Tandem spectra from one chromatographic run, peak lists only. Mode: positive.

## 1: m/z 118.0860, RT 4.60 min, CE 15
55.4570;653 98.9771;999 101.8376;730

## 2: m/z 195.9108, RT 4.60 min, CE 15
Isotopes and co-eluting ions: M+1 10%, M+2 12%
72.9353;776 72.9389;185 74.9385;390
113.9651;597 114.0032;265 120.9506;394
120.9553;999 138.9516;320 138.9613;265
179.0858;418

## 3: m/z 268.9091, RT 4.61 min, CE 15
113.1151;321 132.9071;321 153.0636;410
157.8900;500 166.1010;375 166.9328;428
198.9318;999 212.9445;375 214.1570;321
219.9396;678

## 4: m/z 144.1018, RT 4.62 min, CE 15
106.0051;999

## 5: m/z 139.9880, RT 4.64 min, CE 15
67.8888;961 70.9524;471 73.0302;735
74.9044;679 78.8882;792 81.0960;679
98.9601;679 103.0265;811 119.9859;792
123.0372;999

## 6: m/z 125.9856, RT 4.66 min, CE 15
56.8081;932 120.5084;999

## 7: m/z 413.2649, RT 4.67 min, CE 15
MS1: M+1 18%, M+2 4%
276.1307;716 285.8497;434 313.8315;716
323.8570;565 328.8151;999 337.8002;415
339.2655;396 371.1946;679 391.8217;471
413.2621;509

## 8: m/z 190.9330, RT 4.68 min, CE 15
105.9637;416 107.0490;999 111.9674;888
135.0443;416 154.0664;971

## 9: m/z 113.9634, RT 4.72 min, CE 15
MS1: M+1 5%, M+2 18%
67.0982;999 75.0233;470 78.0986;431
81.0942;294 82.9075;294 84.0099;392
87.0175;463 102.0128;285 107.9987;646
110.8931;529

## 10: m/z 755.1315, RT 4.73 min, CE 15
221.0802;713 300.7758;517 325.2152;471
405.2029;539 425.3542;696 429.4726;483
614.6309;539 651.3259;550 747.3573;696
750.3774;999

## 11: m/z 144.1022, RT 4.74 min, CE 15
78.9983;470 84.0792;999 108.9342;881

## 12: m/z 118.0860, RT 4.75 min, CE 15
102.5051;999

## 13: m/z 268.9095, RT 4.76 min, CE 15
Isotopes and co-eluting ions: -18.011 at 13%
112.8958;729 130.9065;594 156.8916;513
164.9258;864 185.9047;999 191.9370;537
204.0179;621 210.0040;513 218.8217;567
245.9184;702

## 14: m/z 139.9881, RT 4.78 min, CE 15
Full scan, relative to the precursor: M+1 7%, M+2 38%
51.9288;999 65.9501;523 99.1046;407
114.0337;488 115.8891;337 116.0560;453
120.0225;627 123.9832;337 134.8941;383
135.9001;407

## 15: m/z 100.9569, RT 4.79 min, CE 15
59.1587;999

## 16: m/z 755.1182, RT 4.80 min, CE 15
110.0707;336 115.0478;311 420.4059;835
441.4187;344 674.7379;303 679.6222;262
730.2079;319 739.3550;360 746.8596;999
751.3610;811

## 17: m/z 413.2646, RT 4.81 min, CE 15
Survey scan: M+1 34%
85.1017;400 88.9067;482 209.8365;611
217.0916;423 230.8847;294 257.8566;482
298.9214;999 369.2081;329 372.8395;364
395.8514;353

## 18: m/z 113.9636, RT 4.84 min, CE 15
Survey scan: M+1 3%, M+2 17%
59.9472;157 63.0551;204 71.8976;313
75.9009;234 77.0858;284 80.1045;999
85.0956;176 96.0113;274 108.0100;263
111.9729;255

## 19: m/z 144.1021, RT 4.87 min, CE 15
62.9834;247 106.2163;535 127.0567;165
144.0992;999

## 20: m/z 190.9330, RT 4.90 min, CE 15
100.9516;522 104.9575;321 135.0445;999
135.0489;446 148.9005;341 150.9125;281

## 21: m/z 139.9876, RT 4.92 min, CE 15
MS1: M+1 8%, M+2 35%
54.8977;134 55.9801;116 59.0654;199
79.0523;190 95.0623;203 116.0802;125
131.0680;350 132.9367;999 133.0448;156
133.9094;199

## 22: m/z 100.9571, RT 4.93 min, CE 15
84.4898;809 85.8350;999

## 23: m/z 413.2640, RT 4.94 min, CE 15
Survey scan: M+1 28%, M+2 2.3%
131.0859;235 133.8331;472 153.8689;455
185.1970;472 240.8822;385 265.8098;236
329.8470;236 358.7997;280 392.2244;227
413.2636;999

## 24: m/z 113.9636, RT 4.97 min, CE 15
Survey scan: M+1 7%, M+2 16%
51.9431;519 57.9330;476 60.9522;455
65.9245;559 71.9568;594 75.9637;999
77.9191;719 105.9383;719 107.9341;599
108.1254;859

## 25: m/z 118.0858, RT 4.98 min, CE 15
57.6737;378 76.9332;183 87.6906;390
107.4391;999 118.0832;292

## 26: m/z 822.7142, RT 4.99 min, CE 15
310.7089;860 333.1678;569 390.1331;708
484.2215;805 490.7513;444 752.8931;541
755.0063;472 757.3845;624 769.3578;597
802.1130;999

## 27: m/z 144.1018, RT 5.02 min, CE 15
58.0364;546 81.2627;453 102.0129;370
144.1026;999

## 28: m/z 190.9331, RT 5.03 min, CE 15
71.9383;271 107.0504;314 107.9577;357
111.9685;528 135.0451;999 150.9156;814
161.0602;628

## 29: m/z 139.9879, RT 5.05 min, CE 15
60.0506;256 69.9959;999 73.9373;283
76.9534;399 92.0232;297 93.9022;409
98.9610;317 100.0700;256 100.9587;256
131.9958;346

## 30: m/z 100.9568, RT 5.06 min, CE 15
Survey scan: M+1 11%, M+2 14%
66.1150;401 81.4125;999 87.4304;627

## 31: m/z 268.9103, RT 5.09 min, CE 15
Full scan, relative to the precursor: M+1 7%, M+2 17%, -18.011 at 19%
96.9383;609 112.8976;729 120.9520;999
132.9088;484 164.9233;658 182.9350;536
208.9735;634 212.8697;487 214.0045;487
227.1649;950

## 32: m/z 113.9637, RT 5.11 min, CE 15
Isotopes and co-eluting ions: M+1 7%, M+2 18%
50.9532;203 64.0761;319 76.8941;370
82.1062;312 93.9833;999 95.8614;229
96.0651;449 103.0174;449 106.1238;391
108.1026;507

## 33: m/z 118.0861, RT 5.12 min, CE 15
77.6463;999 118.0856;704

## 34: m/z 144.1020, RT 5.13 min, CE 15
67.0527;577 102.0140;999 103.0161;365
104.0097;307 144.1021;288

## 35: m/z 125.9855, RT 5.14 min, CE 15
122.9749;999

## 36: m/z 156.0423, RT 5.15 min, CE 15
72.9371;420 73.0299;739 78.9286;300
82.8714;280 97.9698;719 99.9507;300
113.9643;999

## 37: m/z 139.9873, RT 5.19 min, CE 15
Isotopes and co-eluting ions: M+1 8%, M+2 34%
54.9858;408 68.0783;564 85.8777;387
96.9106;449 98.9589;426 98.9827;570
104.9117;326 109.9714;571 113.9364;999
136.1433;588

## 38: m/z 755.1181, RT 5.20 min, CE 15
232.2268;730 286.7272;999 399.2500;797
486.7383;550 648.3401;662 680.9920;640
717.3482;550 723.1253;696 733.3708;618
741.6849;943

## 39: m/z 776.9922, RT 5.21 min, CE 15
131.0799;581 242.0732;398 252.3032;418
277.2195;887 362.6733;418 409.2478;479
459.6888;387 519.2791;999 677.1469;367
755.0056;428

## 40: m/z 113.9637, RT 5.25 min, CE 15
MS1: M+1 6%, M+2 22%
53.9590;403 58.8906;999 81.1149;328
87.1022;313 92.9012;298 94.0512;370
95.9928;253 101.1381;537 101.9687;399

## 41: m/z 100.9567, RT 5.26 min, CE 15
68.6301;999 70.8255;599 77.4278;559

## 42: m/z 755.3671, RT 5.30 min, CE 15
86.8931;999 244.3031;684 278.2959;568
465.1693;558 633.4954;568 681.7283;579
732.5002;589 746.3711;716 751.8589;905
753.2114;694

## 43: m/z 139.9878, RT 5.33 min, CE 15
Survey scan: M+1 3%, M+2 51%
98.9595;999 98.9822;475

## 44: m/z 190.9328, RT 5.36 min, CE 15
107.2842;454 108.0512;575 139.9503;999

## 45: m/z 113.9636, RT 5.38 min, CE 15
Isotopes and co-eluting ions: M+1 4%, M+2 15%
57.8929;545 57.9000;999 58.8959;303
71.9855;303 78.0964;348 87.0704;318
102.0084;254 104.1073;249 109.0236;590
112.0561;409

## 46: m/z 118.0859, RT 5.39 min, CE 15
54.2660;347 65.0079;693 118.0831;999

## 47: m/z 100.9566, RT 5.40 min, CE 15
55.1557;999

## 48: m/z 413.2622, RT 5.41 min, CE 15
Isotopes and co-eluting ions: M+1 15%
176.9623;349 198.8346;416 208.9331;295
222.9887;241 270.9683;999 272.7962;295
281.8871;288 310.8755;375 311.8361;352
353.7305;228

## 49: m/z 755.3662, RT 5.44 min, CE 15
134.0441;601 159.0907;746 213.0870;504
221.0732;999 222.1038;508 706.1039;501
733.0336;457 746.1152;482 746.3549;830
746.8703;702

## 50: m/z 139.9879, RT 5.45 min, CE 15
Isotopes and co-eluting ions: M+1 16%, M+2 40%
85.1451;999 98.7764;302 98.9589;302
112.3909;283 124.2870;377

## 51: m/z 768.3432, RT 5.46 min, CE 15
129.1030;696 444.2605;858 557.7175;726
635.3278;818 643.5831;999 671.6174;848
703.3220;797 740.6471;858 764.3530;747
765.3488;888

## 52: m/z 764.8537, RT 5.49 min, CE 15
471.3880;415 513.5694;485 563.7590;506
574.7590;584 605.6466;422 637.3244;415
652.5374;542 722.9704;689 724.5837;999
752.9919;485

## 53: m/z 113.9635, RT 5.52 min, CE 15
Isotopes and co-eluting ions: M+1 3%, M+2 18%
57.9635;678 65.9706;482 72.0730;410
76.8919;642 84.9991;999 90.8809;803
97.0979;553 102.1232;589 103.8982;624
104.1023;803

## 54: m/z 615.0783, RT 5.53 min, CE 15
132.0835;433 134.0401;433 308.0668;611
342.3001;566 381.1754;999 497.4449;899
498.7454;466 587.8673;866 601.6385;466
609.4734;488

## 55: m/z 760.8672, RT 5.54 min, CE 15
189.0090;708 231.0932;486 390.1811;957
427.2937;458 518.3118;805 558.4317;708
622.5380;999 675.3735;597 734.2607;513
747.6077;777

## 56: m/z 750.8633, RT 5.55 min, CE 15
84.0786;519 436.8947;340 517.7498;310
526.2986;789 574.8965;539 636.7010;390
648.6660;360 666.1536;390 746.1664;839
746.5982;999

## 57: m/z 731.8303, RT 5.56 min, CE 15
358.0597;440 374.0576;999 416.7681;440
427.1940;660 439.2784;880 509.2267;440
562.7682;508 634.6513;508 674.1654;660
729.4041;694

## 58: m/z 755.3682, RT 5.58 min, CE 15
52.9701;511 198.1604;982 591.3260;603
593.3045;454 694.9276;505 705.3245;477
746.1107;551 746.3579;999 747.3528;526
751.1087;580

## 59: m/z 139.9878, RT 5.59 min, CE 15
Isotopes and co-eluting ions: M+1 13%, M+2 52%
98.9606;999 100.9312;387 100.9561;644

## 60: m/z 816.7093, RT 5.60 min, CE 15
71.0325;463 138.8592;594 214.1774;449
297.1894;753 455.0041;420 488.3879;999
524.4825;434 544.7834;652 637.1544;579
707.7629;536

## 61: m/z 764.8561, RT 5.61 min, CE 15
163.2057;531 280.0889;515 600.9671;874
603.0604;999 624.7031;531 628.0102;671
678.0635;593 678.3405;812 713.3884;734
741.1335;702

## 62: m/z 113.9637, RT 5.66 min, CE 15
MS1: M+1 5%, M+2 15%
53.8963;159 54.9757;177 57.0441;223
59.8995;255 64.9357;255 67.0149;244
78.0271;436 84.8819;999 102.0912;191
104.1116;351

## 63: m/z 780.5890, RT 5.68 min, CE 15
140.0819;504 192.8469;999 389.3977;672
598.7111;514 680.8118;607 685.2455;504
708.8771;504 730.3878;476 747.8812;850
761.8310;532

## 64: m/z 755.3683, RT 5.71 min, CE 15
134.0460;641 343.1619;360 423.9306;403
666.9687;399 671.6660;346 751.1191;451
751.1985;365 751.3528;408 751.3776;480
751.6158;999

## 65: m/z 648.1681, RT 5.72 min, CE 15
70.0662;960 110.0702;804 112.0853;714
372.1889;675 433.2578;765 497.5854;999
585.0235;921 634.5893;662 634.8309;740
648.1628;947

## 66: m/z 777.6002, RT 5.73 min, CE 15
411.6836;185 544.7082;208 634.5826;453
730.2834;206 759.7585;206 773.5875;222
773.9861;220 774.1967;302 775.5303;192
777.5930;999

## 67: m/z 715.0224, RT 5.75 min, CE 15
86.0970;534 187.1102;436 241.0822;436
311.1729;449 323.2601;449 626.0524;476
638.6385;462 708.6813;603 710.2213;831
715.0269;999

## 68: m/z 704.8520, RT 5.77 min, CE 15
234.1019;463 271.9393;483 384.2807;490
556.6027;483 567.1432;483 608.9724;543
652.3026;537 671.9863;999 676.6514;872
695.4491;583

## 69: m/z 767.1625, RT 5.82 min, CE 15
74.0620;471 285.6833;696 286.1231;449
509.6920;550 656.8242;528 667.6741;674
701.1369;438 723.1347;629 727.0828;999
741.8042;471

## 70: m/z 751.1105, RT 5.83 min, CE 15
157.0452;356 249.1227;386 369.1776;435
415.6937;534 449.2817;386 469.8106;495
541.2743;356 644.8100;425 668.6385;633
707.0346;999

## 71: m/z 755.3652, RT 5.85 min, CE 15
137.0774;563 231.0956;676 331.1750;879
368.3556;533 398.1993;563 640.5637;683
722.6080;999 723.1136;563 732.6882;556
751.3646;526

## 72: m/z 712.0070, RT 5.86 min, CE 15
132.0811;974 159.0945;738 625.3227;751
638.5767;605 647.9169;999 651.6273;635
672.6796;613 679.0081;868 703.8489;649
705.3534;642

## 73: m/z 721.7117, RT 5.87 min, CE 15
86.1004;630 212.1034;655 394.7245;512
416.0448;705 562.2791;546 565.5973;537
593.6653;513 618.2626;596 712.3773;999
715.3346;630

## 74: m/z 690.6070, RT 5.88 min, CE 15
132.0812;603 155.0793;637 205.0919;793
272.1047;741 329.1605;672 525.3159;827
535.0052;844 653.3522;603 683.0676;775
684.9991;999

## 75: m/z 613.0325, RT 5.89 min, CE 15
350.1395;392 495.1967;398 526.1243;450
528.4965;509 543.6902;313 566.4862;999
566.8407;320 571.5139;464 577.2826;536
603.6555;450

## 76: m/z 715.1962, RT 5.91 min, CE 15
86.0955;86 110.0713;95 591.9885;57
634.5772;47 635.0790;49 687.8522;72
688.3461;49 688.8544;69 712.0286;162
715.1953;999

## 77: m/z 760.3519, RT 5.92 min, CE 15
284.1365;258 287.0033;273 292.1695;281
398.0630;251 446.4848;281 528.0092;262
708.2719;289 716.5750;338 741.8307;334
760.3433;999

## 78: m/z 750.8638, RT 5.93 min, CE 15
370.9460;706 568.7949;606 583.5756;999
634.5953;633 676.7401;799 687.8484;613
691.9642;606 705.2733;606 745.5452;766
750.8731;752

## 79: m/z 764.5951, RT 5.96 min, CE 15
169.1007;693 376.1439;559 468.7346;906
606.2843;672 606.3004;999 615.5865;893
622.0073;613 663.3832;879 688.0061;639
725.0034;613

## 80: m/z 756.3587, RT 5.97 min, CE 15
86.0976;534 394.0993;760 449.1664;647
547.8187;999 550.3174;624 616.9972;568
652.6778;760 676.6051;760 710.6844;601
735.3583;568

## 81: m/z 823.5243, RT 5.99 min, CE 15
67.0429;768 88.0563;761 135.9290;726
149.0581;824 235.7341;915 551.4814;852
723.6131;747 772.6815;692 815.5477;705
821.4020;999

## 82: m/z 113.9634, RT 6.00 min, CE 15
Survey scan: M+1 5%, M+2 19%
63.4427;999 96.4282;999

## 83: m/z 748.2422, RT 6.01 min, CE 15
84.0433;565 635.3061;584 663.5867;549
668.0060;678 691.6428;508 713.9431;502
714.8740;502 716.8562;555 725.7458;806
746.5023;999

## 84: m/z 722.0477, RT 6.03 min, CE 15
116.0325;393 593.7711;409 627.7327;433
629.9230;999 681.3392;393 684.4594;401
690.8292;921 699.2818;417 720.0462;551
722.0501;448

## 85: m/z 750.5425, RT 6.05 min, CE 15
120.0809;58 221.1251;53 687.8433;53
709.8461;74 715.0376;61 740.4857;53
747.5026;54 747.7118;55 748.0737;60
750.5458;999

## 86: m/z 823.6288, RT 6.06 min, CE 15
120.0801;993 688.3364;759 746.8249;769
772.1025;784 774.8380;878 796.9183;852
807.4407;726 819.9588;999 821.7446;852
821.9765;722

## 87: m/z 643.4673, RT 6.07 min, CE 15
86.0960;783 176.0743;607 333.0727;999
411.0338;509 470.7445;813 552.3027;529
571.6780;548 581.7428;696 590.3647;646
629.4955;813

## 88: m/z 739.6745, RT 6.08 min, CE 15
86.0973;677 120.0805;999 136.0758;882
571.9301;554 630.7678;631 631.0609;723
634.8371;770 635.0823;585 682.5373;657
731.9442;652

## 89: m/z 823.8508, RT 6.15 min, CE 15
86.0956;469 110.0715;580 120.0793;680
774.1458;720 774.9525;457 807.3924;570
818.3577;457 819.1397;542 820.2347;480
823.8611;999

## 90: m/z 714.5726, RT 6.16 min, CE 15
110.0694;313 129.1016;294 686.9674;999
687.2658;325 693.5450;287 693.7141;421
695.0972;325 707.3710;263 709.7852;313
712.7783;569

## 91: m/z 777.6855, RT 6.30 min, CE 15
86.0967;736 91.0533;508 120.0801;664
136.0751;999 672.0862;539 683.1078;539
739.6536;696 748.1947;696 759.0983;758
775.5580;518

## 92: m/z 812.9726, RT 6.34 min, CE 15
54.0780;768 54.9708;675 71.0799;639
80.9833;549 92.9965;591 187.7931;591
508.6210;522 803.1818;562 804.0602;845
809.1813;999

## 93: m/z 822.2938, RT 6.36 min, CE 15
584.3051;690 646.3603;714 647.0804;698
715.8535;896 718.1251;706 741.3758;999
760.8058;714 784.8586;706 794.6882;848
820.7496;872

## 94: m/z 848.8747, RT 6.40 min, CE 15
55.0831;999 56.0014;698 72.9696;538
75.0646;731 207.0894;726 729.9293;609
833.0542;599 838.3351;573 847.2445;927
848.8793;929

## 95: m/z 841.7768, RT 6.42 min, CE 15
119.0136;937 264.1524;794 363.9034;856
634.2876;732 770.9176;776 801.1604;999
807.4272;946 817.4126;767 819.1255;642
824.8967;651

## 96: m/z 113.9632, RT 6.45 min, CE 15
58.0877;999 85.8545;612

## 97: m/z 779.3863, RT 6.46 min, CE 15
86.0964;704 110.0713;894 120.0797;718
120.0839;728 129.1023;989 136.0752;791
377.6978;695 381.1536;695 623.8321;732
658.3453;999

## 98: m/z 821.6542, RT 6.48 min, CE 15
51.0148;799 58.9800;754 62.0091;863
71.0151;834 71.0549;809 72.9638;944
95.0750;999 105.0124;783 154.8265;889
706.3448;780

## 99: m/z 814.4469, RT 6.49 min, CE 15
223.0993;558 333.9334;592 516.8750;999
652.3251;519 666.0277;587 679.7585;989
737.3658;553 761.4969;795 777.0623;800
792.5255;529

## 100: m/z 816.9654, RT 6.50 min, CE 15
415.8190;407 623.0762;467 625.3040;682
662.0836;557 723.8186;759 754.2735;544
788.1741;999 794.8868;622 797.2021;586
798.3981;473

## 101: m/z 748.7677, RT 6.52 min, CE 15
84.0795;817 86.0945;678 217.1366;605
289.7118;596 360.9159;749 368.1461;577
636.2599;682 663.8312;999 729.3628;711
741.2267;557

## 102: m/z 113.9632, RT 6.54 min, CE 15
51.9977;680 61.0205;909 69.8919;734
69.8955;999 69.9759;825 70.9192;797
71.9346;637 71.9457;740 81.9399;883
110.0937;706

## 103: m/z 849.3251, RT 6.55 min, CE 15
120.0802;999 172.8387;971 751.0866;783
772.5338;790 786.8262;701 793.5394;657
797.0386;772 798.2562;794 816.9278;761
818.3270;642

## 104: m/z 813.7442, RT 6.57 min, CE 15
72.0837;512 84.0451;699 425.2103;530
430.3903;893 714.3297;955 760.0647;999
761.8188;731 766.8730;500 793.1198;531
813.7530;724

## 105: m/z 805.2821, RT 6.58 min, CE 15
84.0793;682 214.8336;999 420.7060;914
426.2922;658 459.2066;682 534.9625;682
627.6954;792 699.9104;670 727.9055;695
772.1137;975

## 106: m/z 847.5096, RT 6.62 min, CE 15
67.9786;751 82.8943;825 136.0759;798
158.1569;999 224.0089;852 789.9835;995
811.9885;751 843.4360;895 845.3726;956
845.4232;748

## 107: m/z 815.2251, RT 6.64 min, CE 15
84.0456;999 120.0786;594 287.3575;782
597.3508;579 683.3573;695 692.9627;601
702.1065;637 732.7108;666 759.8185;753
807.6101;724

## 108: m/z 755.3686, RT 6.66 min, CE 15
116.0355;411 488.2653;548 526.4399;621
616.3581;613 680.3778;935 717.3547;540
724.8654;580 741.9375;717 750.6155;999
751.1064;459

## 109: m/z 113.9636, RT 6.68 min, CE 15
50.9821;790 57.0696;751 69.0181;915
70.0711;850 71.9031;621 75.9980;756
79.0653;745 80.9734;999 82.8863;596
89.9782;651

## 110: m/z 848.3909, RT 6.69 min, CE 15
658.3402;564 700.4884;999 710.0793;674
734.6162;647 751.2939;581 811.2664;530
830.9845;476 836.4208;462 839.3867;496
845.2172;742

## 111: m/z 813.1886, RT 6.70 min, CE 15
84.0801;386 628.5714;826 672.9683;460
715.3715;596 758.8608;354 774.8082;999
776.4271;374 800.7396;358 807.8987;358
809.2925;565

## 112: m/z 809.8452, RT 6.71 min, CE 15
144.8150;464 551.8299;999 712.3489;284
721.3698;347 746.9332;218 756.3741;242
772.3615;287 774.3419;278 798.5490;404
807.2316;233

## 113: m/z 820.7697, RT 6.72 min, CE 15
247.1469;612 301.9360;459 350.2801;411
624.2311;524 688.8490;910 718.6252;999
752.5535;435 761.8442;419 792.0836;451
814.0139;644

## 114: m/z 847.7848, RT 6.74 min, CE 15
92.9208;999 100.0995;771 130.0385;727
702.7545;642 791.6562;538 793.7389;564
809.7729;500 827.1960;819 830.3259;649
830.4771;720

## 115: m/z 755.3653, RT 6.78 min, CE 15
239.1110;576 241.0833;588 438.2700;576
529.3315;999 582.7716;681 588.5677;588
622.9620;705 642.7952;611 669.2054;564
751.1284;976

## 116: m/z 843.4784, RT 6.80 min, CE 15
120.0805;620 187.0692;500 332.1592;687
577.7576;500 585.2779;583 733.3827;697
745.0527;999 807.7537;520 830.7478;853
838.7052;864

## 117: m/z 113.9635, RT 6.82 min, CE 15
54.9233;993 69.9082;999 70.9739;777
71.0274;896 73.9001;679 74.1001;679
76.9900;702 77.0298;674 88.0419;674
88.9644;970

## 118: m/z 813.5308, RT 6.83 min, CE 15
129.1023;399 404.6996;374 528.8088;999
655.8022;315 721.1410;979 730.9947;438
757.7471;512 775.1544;571 795.5355;409
811.2074;354

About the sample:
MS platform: Waters SYNAPT G2-S
